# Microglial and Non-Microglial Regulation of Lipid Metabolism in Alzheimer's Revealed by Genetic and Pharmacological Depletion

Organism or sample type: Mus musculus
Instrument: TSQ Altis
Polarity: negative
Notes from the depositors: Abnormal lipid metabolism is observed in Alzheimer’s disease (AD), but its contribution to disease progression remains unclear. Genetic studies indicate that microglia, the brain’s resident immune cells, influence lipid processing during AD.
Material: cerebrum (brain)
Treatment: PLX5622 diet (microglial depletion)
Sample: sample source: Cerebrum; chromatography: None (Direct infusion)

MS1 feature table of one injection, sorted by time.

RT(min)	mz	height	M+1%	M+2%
0.72	944.5	2.7e4	-	-
0.72	878.1	2.4e4	-	-
0.72	961.0	2.3e4	-	-
0.72	522.5	2.3e4	-	-
0.74	856.6	4.0e4	-	-
0.74	845.8	3.7e4	-	-
0.74	929.2	3.6e4	-	-
0.74	981.4	3.2e4	-	-
0.74	922.3	3.1e4	-	-
0.74	996.0	3.0e4	-	-
0.74	905.1	2.5e4	-	-
0.75	861.8	4.2e4	-	-
0.75	919.2	3.3e4	-	-
0.75	867.7	3.0e4	-	-
0.77	998.7	4.5e4	-	-
0.77	973.0	3.5e4	-	-
0.77	949.1	3.1e4	-	-
0.77	967.6	2.7e4	-	-
0.79	592.5	5.1e4	-	-
0.79	734.2	3.4e4	-	-
0.79	807.9	2.9e4	-	-
0.79	937.9	2.9e4	-	-
0.79	945.1	2.7e4	-	-
0.79	869.3	2.5e4	-	-
0.79	665.7	2.4e4	-	-
0.79	652.9	1.8e4	-	-
0.80	918.5	3.7e4	-	-
0.80	800.1	3.6e4	-	-
0.80	856.9	3.6e4	-	-
0.80	950.8	3.2e4	-	-
0.80	979.7	3.1e4	-	-
0.80	915.3	2.9e4	-	-
0.80	943.6	2.6e4	-	-
0.80	910.9	2.3e4	-	-
0.82	740.1	3.8e4	-	-
0.82	992.6	3.7e4	-	-
0.82	584.4	3.4e4	-	-
0.82	828.1	3.3e4	-	-
0.82	615.7	3.3e4	-	-
0.82	856.2	1.9e4	-	-
